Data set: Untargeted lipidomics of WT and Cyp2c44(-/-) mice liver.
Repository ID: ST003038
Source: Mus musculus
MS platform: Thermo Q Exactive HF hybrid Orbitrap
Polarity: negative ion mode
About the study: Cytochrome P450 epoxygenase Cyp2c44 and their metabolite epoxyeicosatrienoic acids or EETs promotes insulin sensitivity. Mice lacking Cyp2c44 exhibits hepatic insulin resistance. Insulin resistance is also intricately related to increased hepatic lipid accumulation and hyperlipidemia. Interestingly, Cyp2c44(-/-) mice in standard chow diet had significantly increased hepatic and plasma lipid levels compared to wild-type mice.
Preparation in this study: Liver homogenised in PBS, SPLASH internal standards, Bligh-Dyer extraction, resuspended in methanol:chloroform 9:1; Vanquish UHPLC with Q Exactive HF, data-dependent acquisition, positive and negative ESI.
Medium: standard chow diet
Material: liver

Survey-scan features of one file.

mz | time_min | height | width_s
679.6215 | 8.12 | 9.9e4 | 17
607.5671 | 8.14 | 1.1e6 | 5
1574.0233 | 8.14 | 6.4e5 | 6
212.6410 | 8.14 | 5.4e5 | 3
782.5354 | 8.14 | 4.5e5 | 6
840.5315 | 8.14 | 4.4e5 | 3
918.5460 | 8.14 | 4.3e5 | 6
1578.0576 | 8.14 | 3.4e5 | 3
212.6476 | 8.14 | 3.3e5 | 5
212.8918 | 8.14 | 2.9e5 | 3
834.5655 | 8.14 | 2.8e5 | 6
593.5507 | 8.14 | 1.6e5 | 10
579.4993 | 8.14 | 1.0e5 | 11
763.6450 | 8.14 | 9.7e4 | 10
750.6351 | 8.14 | 9.4e4 | 9
747.4980 | 8.16 | 8.4e5 | 5
1543.0588 | 8.16 | 7.2e5 | 9
337.3117 | 8.16 | 2.9e5 | 5
617.5510 | 8.16 | 2.7e5 | 6
926.5922 | 8.16 | 2.3e5 | 8
823.5524 | 8.18 | 8.5e5 | 5
697.4819 | 8.18 | 5.5e5 | 5
206.1371 | 8.18 | 5.5e5 | 6
425.4006 | 8.18 | 5.3e5 | 10
206.1433 | 8.18 | 3.8e5 | 6
200.1373 | 8.18 | 3.2e5 | 7
1554.0677 | 8.18 | 2.6e5 | 8
206.3879 | 8.18 | 2.6e5 | 7
200.1431 | 8.18 | 2.3e5 | 6
206.3940 | 8.18 | 1.8e5 | 9
311.2962 | 8.18 | 1.7e5 | 6
214.3805 | 8.20 | 7.5e5 | 6
721.4830 | 8.20 | 7.2e5 | 6
1516.0390 | 8.20 | 6.1e5 | 6
214.3872 | 8.20 | 5.4e5 | 6
214.6313 | 8.20 | 3.8e5 | 6
814.5212 | 8.20 | 3.8e5 | 7
214.6379 | 8.20 | 2.6e5 | 6
220.8911 | 8.20 | 2.2e5 | 6
893.5357 | 8.20 | 1.7e5 | 9
768.5181 | 8.22 | 1.2e6 | 5
766.5027 | 8.22 | 7.9e5 | 5
1518.0524 | 8.22 | 7.1e5 | 5
794.5319 | 8.22 | 6.9e5 | 7
602.4824 | 8.22 | 4.6e5 | 6
695.4672 | 8.22 | 3.8e5 | 5
220.8842 | 8.22 | 3.2e5 | 7
535.5103 | 8.22 | 2.7e5 | 7
1492.0372 | 8.22 | 2.6e5 | 5
1541.0439 | 8.22 | 2.1e5 | 5
766.5363 | 8.22 | 2.1e5 | 8
221.1351 | 8.22 | 1.7e5 | 6
870.5862 | 8.22 | 1.4e5 | 5
925.5070 | 8.22 | 1.3e5 | 5
221.1418 | 8.22 | 1.1e5 | 5
1597.0281 | 8.22 | 1.1e5 | 7
723.4977 | 8.24 | 1.1e6 | 3
295.2283 | 8.24 | 9.1e5 | 6
909.5502 | 8.24 | 8.0e5 | 7
206.6409 | 8.24 | 6.3e5 | 5
894.5444 | 8.24 | 4.7e5 | 3
816.5309 | 8.24 | 4.3e5 | 3
902.5894 | 8.24 | 4.3e5 | 5
206.6471 | 8.24 | 3.9e5 | 5
663.5939 | 8.24 | 3.1e5 | 8
686.4772 | 8.24 | 3.1e5 | 3
623.5612 | 8.24 | 3.1e5 | 6
206.8919 | 8.24 | 3.1e5 | 5
806.5357 | 8.24 | 2.9e5 | 6
671.4683 | 8.24 | 2.5e5 | 6
691.6247 | 8.24 | 1.4e5 | 5
405.3011 | 8.24 | 1.2e5 | 5
678.6110 | 8.24 | 1.2e5 | 14
735.6518 | 8.24 | 1.2e5 | 15
820.5502 | 8.24 | 9.4e4 | 5
796.5148 | 8.25 | 1.4e6 | 3
619.5669 | 8.25 | 1.4e6 | 5
822.5306 | 8.25 | 1.3e6 | 3
749.4987 | 8.25 | 9.3e5 | 8
621.5820 | 8.25 | 8.6e5 | 5
866.5937 | 8.25 | 5.4e5 | 5
775.5104 | 8.25 | 4.9e5 | 8
439.4158 | 8.25 | 4.4e5 | 7
637.5758 | 8.25 | 3.5e5 | 5
718.4814 | 8.25 | 3.5e5 | 3
895.5356 | 8.25 | 2.7e5 | 10
865.5772 | 8.25 | 2.5e5 | 10
645.4525 | 8.25 | 2.0e5 | 5
944.6055 | 8.25 | 1.2e5 | 9
777.6606 | 8.25 | 1.0e5 | 17
850.6576 | 8.27 | 1.0e6 | 6
850.6374 | 8.27 | 1.0e6 | 6
773.5341 | 8.27 | 7.4e5 | 7
844.4321 | 8.29 | 6.2e5 | 8
856.7587 | 8.29 | 5.8e5 | 7
845.4234 | 8.29 | 3.3e5 | 7
212.8984 | 8.29 | 3.1e5 | 9
850.4090 | 8.29 | 2.9e5 | 5
851.6893 | 8.29 | 1.8e5 | 10
742.5029 | 8.29 | 1.5e5 | 5
